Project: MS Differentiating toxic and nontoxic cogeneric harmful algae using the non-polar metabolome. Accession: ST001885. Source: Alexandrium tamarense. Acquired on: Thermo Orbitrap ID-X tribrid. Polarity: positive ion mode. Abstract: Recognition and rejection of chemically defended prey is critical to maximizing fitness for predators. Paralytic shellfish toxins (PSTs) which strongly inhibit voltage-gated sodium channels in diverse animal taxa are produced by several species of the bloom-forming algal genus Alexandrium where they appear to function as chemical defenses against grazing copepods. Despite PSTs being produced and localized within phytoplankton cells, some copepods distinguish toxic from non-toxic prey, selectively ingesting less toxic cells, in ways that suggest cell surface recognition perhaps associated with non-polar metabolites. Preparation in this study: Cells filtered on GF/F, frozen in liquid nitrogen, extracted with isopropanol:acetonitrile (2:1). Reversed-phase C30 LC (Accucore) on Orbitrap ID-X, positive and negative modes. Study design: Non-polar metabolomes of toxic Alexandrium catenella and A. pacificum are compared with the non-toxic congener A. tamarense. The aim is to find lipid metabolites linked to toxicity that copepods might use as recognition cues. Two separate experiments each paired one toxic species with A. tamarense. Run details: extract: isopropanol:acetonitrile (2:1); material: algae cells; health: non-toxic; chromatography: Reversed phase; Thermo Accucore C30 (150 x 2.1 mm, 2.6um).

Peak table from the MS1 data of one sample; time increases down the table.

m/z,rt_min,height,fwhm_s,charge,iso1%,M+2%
974.564,2.69,9.1e5,6,1,40,50
173.449,2.69,7.6e5,4,-,-,-
490.374,2.69,5.8e5,5,-,-,-
880.540,2.69,5.7e5,4,-,-,-
768.541,2.69,5.1e5,3,-,-,-
969.497,2.69,3.8e5,4,-,-,-
368.425,2.70,2.7e6,4,1,27,-
900.599,2.70,1.1e6,6,1,86,-
808.573,2.70,7.8e5,4,1,51,-
333.242,2.70,7.4e5,4,1,34,-
654.494,2.70,6.2e5,7,-,-,-
922.605,2.70,5.9e5,3,-,-,-
766.547,2.70,5.2e5,6,-,-,-
974.620,2.70,4.9e5,3,-,-,-
780.541,2.70,4.8e5,3,-,-,-
634.437,2.70,4.7e5,4,-,-,-
972.677,2.70,4.3e5,10,-,-,-
810.528,2.70,4.0e5,6,-,-,-
864.599,2.70,3.7e5,2,-,-,-
628.478,2.70,3.5e6,4,1,47,-
820.573,2.70,1.4e6,3,1,71,-
770.557,2.70,1.2e6,3,1,52,-
840.620,2.70,9.4e5,4,1,59,-
1884.057,2.70,8.2e5,6,1,106,-
1004.682,2.70,5.7e5,4,-,-,-
593.442,2.70,5.6e5,4,-,-,-
582.407,2.70,4.2e5,4,-,-,-
502.410,2.70,3.8e5,7,-,-,-
583.415,2.71,2.5e6,3,1,51,11
800.567,2.71,2.1e6,3,1,51,-
656.510,2.71,1.3e6,3,1,37,-
259.190,2.71,5.8e5,10,-,-,-
849.618,2.71,5.3e5,7,-,-,-
712.573,2.71,4.8e5,3,1,48,-
485.381,2.71,4.1e5,3,-,-,-
416.373,2.72,2.8e6,4,1,29,-
413.266,2.72,2.7e6,3,1,27,-
436.342,2.72,2.3e6,3,1,31,-
393.298,2.72,2.2e6,4,1,28,-
633.434,2.72,1.5e6,4,-,-,-
492.405,2.72,7.7e5,4,-,-,-
698.557,2.72,5.6e5,4,-,-,-
480.426,2.72,5.6e5,3,-,-,-
279.159,2.72,5.5e5,12,-,-,-
724.557,2.72,5.1e5,4,-,-,-
660.484,2.72,3.8e5,8,-,-,-
478.389,2.73,1.1e6,3,-,-,-
388.342,2.73,9.6e5,7,1,32,-
1276.705,2.73,7.4e5,3,1,73,-
434.384,2.73,7.1e5,2,1,26,-
1000.648,2.73,4.9e5,3,-,-,-
788.679,2.73,4.8e5,2,-,-,-
708.416,2.74,2.7e6,3,1,43,-
666.369,2.74,2.3e6,3,1,43,-
722.431,2.74,2.3e6,3,1,47,-
643.292,2.74,2.0e6,2,1,44,-
746.596,2.74,1.7e6,2,-,-,-
777.455,2.74,1.1e6,3,-,-,-
741.640,2.74,9.9e5,3,-,-,-
759.651,2.74,9.8e5,2,-,-,-
625.425,2.74,8.0e5,5,1,38,-
702.552,2.74,7.2e5,3,1,39,-
888.656,2.74,6.9e5,4,1,66,-
714.552,2.74,5.1e5,3,-,-,-
659.450,2.74,5.1e5,5,-,-,-
874.604,2.74,4.1e5,12,-,-,-
836.544,2.74,4.1e5,7,-,-,-
724.536,2.74,3.9e5,3,-,-,-
621.311,2.75,2.5e6,3,1,42,-
396.347,2.75,1.9e6,3,1,22,-
739.606,2.75,1.6e6,2,-,-,-
764.568,2.75,1.0e6,3,1,68,-
376.342,2.75,6.1e5,3,-,-,-
647.450,2.75,5.7e5,2,-,-,-
710.499,2.75,5.4e5,6,1,63,-
692.510,2.75,5.1e5,2,-,-,-
666.494,2.75,3.8e5,3,-,-,-
732.541,2.76,1.6e6,4,-,-,-
1150.794,2.76,1.4e6,3,1,70,-
951.587,2.76,1.3e6,7,-,-,-
984.677,2.76,7.5e5,8,-,-,-
1716.038,2.76,7.2e5,3,-,-,-
862.583,2.76,5.6e5,3,-,-,-
341.305,2.76,5.4e5,3,-,-,-
680.531,2.76,4.7e5,3,-,-,-
904.524,2.77,9.6e5,4,1,56,-
954.667,2.77,7.3e5,5,-,-,-
848.625,2.77,5.2e5,4,-,-,-
778.290,2.77,4.4e5,4,-,-,-
758.557,2.77,4.4e5,4,-,-,-
759.560,2.77,4.3e5,4,-,-,-
854.578,2.78,2.1e6,4,1,78,-
760.500,2.78,1.5e6,4,1,53,-
740.487,2.78,1.3e6,4,1,46,35
694.504,2.78,5.8e5,6,-,-,-
886.536,2.78,5.7e5,6,1,56,49
622.447,2.78,5.3e5,3,-,-,-
587.410,2.78,4.8e5,3,-,-,-
257.190,2.78,4.2e5,4,-,-,-
791.544,2.78,4.1e5,3,-,-,-
790.784,2.78,4.1e5,3,-,-,-
767.474,2.79,2.6e6,3,1,64,9
810.496,2.79,1.7e6,4,-,-,-
868.594,2.79,1.6e6,4,1,57,-
887.586,2.79,1.5e6,6,-,-,-
1741.049,2.79,1.5e6,3,1,119,73
173.448,2.79,1.2e6,4,-,-,-
798.588,2.79,8.3e5,6,1,77,-
805.429,2.79,8.0e5,5,1,28,-
810.515,2.79,4.9e5,4,-,-,-
853.578,2.79,4.9e5,9,-,-,-
1577.966,2.79,4.4e5,3,-,-,-
806.570,2.79,4.0e5,3,-,-,-
811.511,2.80,1.6e6,3,-,-,-
919.590,2.80,6.9e5,4,1,70,-
642.494,2.80,5.1e5,6,1,63,-
794.556,2.81,3.2e6,4,1,52,10
844.593,2.81,1.3e6,4,1,48,-
829.602,2.81,8.5e5,2,-,-,-
754.477,2.81,7.4e5,3,-,-,-
852.620,2.81,6.3e5,2,-,-,-
986.584,2.81,4.9e5,3,-,-,-
956.682,2.81,4.9e5,4,-,-,-
692.488,2.81,4.5e5,3,1,55,-
809.500,2.81,4.3e5,4,-,-,-
886.583,2.81,2.9e6,6,-,-,-
950.584,2.81,2.6e6,7,-,-,-
864.575,2.81,1.8e6,13,-,-,-
850.583,2.81,9.1e5,3,-,-,-
956.546,2.81,6.6e5,3,-,-,-
728.568,2.81,5.8e5,3,-,-,-
811.499,2.81,5.4e5,5,-,-,-
662.499,2.81,5.2e5,6,-,-,-
866.572,2.81,4.8e5,13,-,-,-
838.581,2.81,4.7e5,2,1,60,-
849.625,2.81,4.6e5,7,-,-,-
979.539,2.81,4.2e5,6,1,77,-
798.515,2.81,3.7e5,4,-,-,-
786.551,2.82,3.5e6,3,1,61,12
934.640,2.82,1.2e6,3,1,62,-
1006.698,2.82,9.7e5,4,1,65,-
478.389,2.82,7.2e5,3,-,-,-
367.336,2.82,6.2e5,3,-,-,-
952.590,2.82,4.6e5,6,-,-,-
946.641,2.83,9.2e5,3,1,65,-
858.609,2.83,6.2e5,4,-,-,-
622.504,2.83,4.3e5,4,-,-,-
857.610,2.83,3.8e5,3,-,-,-
360.326,2.83,3.7e5,3,-,-,-
874.641,2.84,2.5e6,3,1,50,-
700.536,2.84,1.3e6,4,-,-,-
734.557,2.84,1.0e6,4,1,64,-
865.579,2.84,9.3e5,13,-,-,-
1020.714,2.84,7.6e5,3,-,-,-
1744.065,2.84,6.6e5,6,-,-,-
588.483,2.84,4.9e5,2,-,-,-
829.602,2.84,4.8e5,6,-,-,-
812.512,2.85,1.0e6,7,-,-,-
1005.634,2.85,9.0e5,6,-,-,-
550.468,2.85,5.6e5,3,-,-,-
706.526,2.85,5.0e5,4,-,-,-
750.552,2.86,2.5e6,4,1,49,-
940.651,2.86,8.8e5,5,1,78,-
770.557,2.86,8.5e5,4,1,39,-
817.556,2.86,8.1e5,5,-,-,-
1563.965,2.86,7.3e5,4,-,-,-
1542.997,2.86,5.4e5,3,-,-,-
898.641,2.86,5.3e5,4,-,-,-
899.644,2.86,5.2e5,2,-,-,-
904.724,2.86,4.9e5,4,1,78,-
341.361,2.86,4.9e5,4,-,-,-
746.557,2.86,4.7e5,4,-,-,-
780.281,2.86,4.3e5,4,-,-,-
823.532,2.86,4.2e5,7,-,-,-
1935.165,2.87,2.8e6,4,1,119,71
769.489,2.87,2.7e6,3,1,48,-
856.594,2.87,2.4e6,4,1,40,-
870.609,2.87,1.6e6,4,1,55,-
800.603,2.87,1.3e6,5,-,-,-
794.480,2.87,8.5e5,6,-,-,-
800.531,2.87,8.1e5,3,-,-,-
785.576,2.87,7.8e5,4,-,-,-
589.425,2.87,7.1e5,3,-,-,-
792.824,2.87,5.0e5,4,-,-,-
1046.678,2.87,4.7e5,4,-,-,-
827.542,2.87,4.3e5,4,-,-,-
751.478,2.88,7.2e5,4,1,67,-
868.651,2.88,6.8e5,4,1,68,-
624.462,2.88,5.2e5,3,-,-,-
866.672,2.88,5.0e5,5,-,-,-
688.536,2.89,2.2e6,4,1,56,-
340.357,2.89,2.2e6,5,-,-,-
766.583,2.89,1.5e6,4,1,43,-
173.449,2.89,1.3e6,5,-,-,-
635.467,2.89,5.9e5,4,1,55,-
988.599,2.90,2.7e6,3,1,54,17
744.541,2.90,2.2e6,4,1,52,-
776.233,2.90,1.3e6,3,-,-,-
888.599,2.90,1.3e6,7,-,-,-
983.574,2.90,1.2e6,7,1,86,-
1004.631,2.90,1.2e6,6,-,-,-
1583.028,2.90,4.0e5,4,-,-,-
930.540,2.90,3.8e5,3,-,-,-
437.483,2.91,3.5e6,4,1,37,-
777.233,2.91,1.1e6,2,-,-,-
784.573,2.91,1.0e6,6,-,-,-
712.515,2.91,9.3e5,5,1,51,-
696.520,2.91,8.2e5,3,1,40,-
807.445,2.91,7.0e5,6,-,-,-
841.578,2.91,6.4e5,4,1,73,-
726.552,2.91,6.0e5,3,-,-,-
828.563,2.91,5.1e5,5,-,-,-
754.604,2.91,4.9e5,3,-,-,-
840.641,2.91,4.2e5,4,-,-,-
890.605,2.91,4.2e5,3,-,-,-
956.683,2.91,3.9e5,6,-,-,-
790.575,2.91,3.8e5,3,-,-,-
975.667,2.92,1.4e6,3,1,59,-
1000.599,2.92,8.5e5,3,1,40,-
612.484,2.92,8.5e5,3,-,-,-
1750.036,2.92,6.9e5,6,1,134,-
813.515,2.92,5.7e5,6,-,-,-
955.670,2.92,3.7e5,3,-,-,-
830.578,2.92,2.7e6,3,1,52,-
436.342,2.92,1.2e6,8,1,23,-
416.373,2.92,8.4e5,6,1,28,-
681.368,2.92,5.7e5,2,-,-,-
806.509,2.92,5.4e5,3,-,-,-
640.515,2.92,5.0e5,4,-,-,-
768.473,2.92,4.5e5,2,-,-,-
848.625,2.92,4.0e5,6,-,-,-
724.551,2.92,3.9e5,5,-,-,-
854.635,2.93,3.5e6,3,1,50,17
952.599,2.93,3.4e6,4,1,56,19
780.493,2.93,1.3e6,3,1,38,-
478.389,2.93,5.7e5,5,1,32,-
596.489,2.93,5.1e5,6,-,-,-
875.636,2.94,1.5e6,4,1,52,14
958.698,2.94,7.4e5,7,1,84,-
506.442,2.95,1.0e6,3,1,40,-
825.584,2.95,5.5e5,4,-,-,-
391.366,2.96,2.2e6,3,1,23,-
796.615,2.96,1.5e6,3,1,39,-
413.421,2.96,1.4e6,4,1,26,-
759.743,2.96,1.2e6,3,1,38,-
414.442,2.96,1.1e6,4,1,34,-
759.661,2.96,1.0e6,6,-,-,-
442.473,2.96,9.1e5,4,1,27,-
793.487,2.97,2.0e6,3,1,45,10
871.620,2.97,1.7e6,3,1,72,24
710.578,2.97,1.3e6,3,1,43,-
832.572,2.97,8.6e5,4,1,44,15
601.444,2.97,5.4e5,4,1,39,-
855.594,2.98,1.5e6,4,-,-,-
816.563,2.98,6.2e5,4,1,65,-
624.520,2.98,5.7e5,6,1,44,-
561.451,2.98,5.1e5,6,-,-,-
720.541,2.99,3.2e6,4,1,43,14
1228.705,2.99,1.3e6,5,1,60,37
762.531,2.99,1.0e6,6,1,53,-
707.722,2.99,8.9e5,3,1,35,-
760.665,2.99,6.6e5,5,1,25,-
858.645,2.99,4.9e5,4,1,46,-
790.562,2.99,4.8e5,6,1,49,-
978.703,2.99,4.6e5,3,-,-,-
472.511,2.99,4.0e5,5,-,-,-
787.693,2.99,4.0e5,3,-,-,-
1006.698,3.00,2.2e6,4,1,63,21
732.541,3.00,2.0e6,4,1,45,12
1163.881,3.00,1.3e6,3,1,90,32
852.599,3.00,5.5e5,4,1,58,-
874.641,3.00,5.2e5,7,1,74,-
858.609,3.00,5.1e5,7,1,69,-
1015.662,3.00,4.0e5,4,-,-,-
1607.028,3.01,3.7e6,3,1,97,50
1611.983,3.01,1.8e6,3,1,102,53
633.452,3.01,1.6e6,3,1,45,-
844.593,3.01,8.7e5,8,1,59,-
838.527,3.01,7.9e5,4,1,63,-
882.609,3.01,6.7e5,4,1,77,-
780.518,3.01,6.3e5,3,1,44,-
839.542,3.01,6.2e5,3,-,-,-
896.625,3.01,5.0e5,3,1,59,-
801.553,3.02,3.3e6,3,1,46,13
574.468,3.02,2.3e6,3,1,43,-
1002.615,3.02,2.1e6,4,1,82,23
771.589,3.02,1.8e6,3,1,61,19
706.719,3.02,1.8e6,4,-,-,-
746.536,3.02,8.9e5,4,1,49,-
829.584,3.02,7.2e5,3,1,46,-
1651.021,3.02,5.4e5,3,1,111,-
915.631,3.02,5.4e5,3,-,-,-
331.227,3.02,5.4e5,4,-,-,-
359.258,3.02,5.4e5,4,-,-,-
577.446,3.02,5.1e5,4,-,-,-
1751.053,3.02,4.4e5,3,1,117,-
795.505,3.02,4.0e5,3,1,58,-
656.510,3.03,3.0e6,7,1,48,8
752.589,3.03,2.1e6,3,1,44,-
854.542,3.03,7.6e5,4,1,55,-
508.556,3.03,6.8e5,4,-,-,-
662.499,3.03,6.2e5,3,1,47,-
842.593,3.03,4.7e5,4,1,67,-
690.531,3.03,4.4e5,5,-,-,-
774.567,3.03,4.0e5,6,-,-,-
870.588,3.03,4.0e5,6,-,-,-
824.531,3.04,1.8e6,4,1,61,23
884.604,3.04,6.1e5,8,1,88,-
829.486,3.04,4.6e5,2,-,-,-
861.479,3.04,4.5e5,4,-,-,-
324.326,3.04,9.0e5,4,1,23,-
961.511,3.04,4.7e5,6,-,-,-
622.504,3.04,4.0e5,7,-,-,-
666.552,3.05,2.6e6,3,1,34,-
756.493,3.05,2.4e6,3,1,35,-
740.604,3.05,1.4e6,6,1,50,-
173.448,3.05,1.3e6,6,-,-,-
830.509,3.05,1.2e6,4,1,43,-
744.520,3.05,9.3e5,3,-,-,-
796.573,3.05,6.6e5,6,1,78,-
684.541,3.06,3.4e6,6,1,35,10
726.588,3.06,1.8e6,6,1,53,-
661.465,3.06,1.2e6,3,1,34,-
894.173,3.06,6.4e5,4,-,-,-
879.162,3.06,6.4e5,4,-,-,-
978.615,3.07,1.6e6,3,1,56,-
839.600,3.07,1.2e6,3,1,58,-
1071.607,3.07,7.9e5,3,-,-,-
793.486,3.08,1.5e6,4,-,-,-
338.342,3.08,1.2e6,8,1,30,-
675.676,3.08,5.6e5,7,-,-,-
742.583,3.08,5.0e5,4,-,-,-
868.570,3.09,1.6e6,3,1,74,-
670.504,3.09,4.4e5,2,-,-,-
660.505,3.09,4.4e5,3,-,-,-
462.415,3.10,6.3e5,3,-,-,-
784.572,3.11,7.0e5,4,1,46,-
629.414,3.11,4.9e5,4,-,-,-
464.373,3.11,4.0e5,8,-,-,-
708.562,3.12,2.0e6,4,1,41,-
1616.015,3.13,2.8e6,3,1,105,77
635.467,3.13,2.0e6,3,1,44,-
173.449,3.13,1.5e6,6,-,-,-
760.573,3.13,9.5e5,4,1,49,-
698.499,3.13,9.1e5,4,1,58,-
797.520,3.13,8.1e5,4,-,-,-
792.898,3.13,7.7e5,4,-,-,-
884.625,3.13,6.9e5,4,1,55,-
780.354,3.13,6.3e5,4,-,-,-
887.490,3.13,4.4e5,4,-,-,-
740.546,3.13,4.1e5,6,-,-,-
781.343,3.13,3.9e5,3,-,-,-
696.520,3.13,3.9e5,5,-,-,-
670.468,3.14,2.4e6,3,1,34,-
1439.022,3.14,2.3e6,3,1,99,74
840.543,3.14,1.3e6,3,-,-,-
841.579,3.14,1.1e6,9,-,-,-
333.242,3.14,1.0e6,3,-,-,-
877.660,3.14,9.6e5,5,-,-,-
742.562,3.14,7.1e5,7,1,55,-
1850.605,3.14,4.7e5,4,-,-,-
826.546,3.15,2.3e6,4,1,60,-
578.897,3.15,6.9e5,3,-,-,-
958.571,3.15,8.2e5,4,1,63,-
579.896,3.15,6.9e5,2,-,-,-
1579.022,3.15,4.6e5,2,1,149,84
832.524,3.16,3.6e6,4,1,51,18
830.614,3.16,2.7e6,6,1,52,16
730.583,3.16,7.5e5,3,1,51,-
646.504,3.16,6.0e5,8,-,-,-
1028.631,3.16,4.5e5,4,-,-,-
879.576,3.16,3.8e5,3,-,-,-
838.546,3.17,3.0e6,3,1,55,12
832.593,3.17,2.9e6,4,1,50,17
906.538,3.17,2.4e6,3,1,68,18
870.588,3.17,1.8e6,4,1,44,-
876.656,3.17,1.4e6,6,-,-,-
787.464,3.17,1.3e6,4,1,47,-
383.400,3.17,1.1e6,2,1,28,-
616.515,3.17,1.1e6,4,1,42,-
810.540,3.17,7.5e5,4,-,-,-
605.420,3.17,6.9e5,4,1,40,-
798.588,3.17,6.9e5,8,1,56,-
913.600,3.17,5.5e5,4,-,-,-
843.502,3.17,3.8e5,3,-,-,-
331.227,3.17,3.7e5,3,-,-,-
650.478,3.18,3.5e6,3,1,58,10
627.402,3.18,1.9e6,4,1,40,-
758.593,3.18,1.6e6,4,1,56,-
844.630,3.18,1.1e6,7,-,-,-
557.873,3.18,5.5e5,3,2,54,-
478.389,3.18,4.9e5,3,-,-,-
649.458,3.18,4.0e5,3,-,-,-
558.872,3.18,3.8e5,3,2,62,-
817.602,3.19,2.9e6,8,-,-,-
664.536,3.19,1.5e6,4,1,46,-
930.645,3.19,1.2e6,6,1,69,22
416.373,3.19,4.5e5,3,-,-,-
809.446,3.19,4.5e5,3,-,-,-
850.620,3.19,3.7e5,4,-,-,-
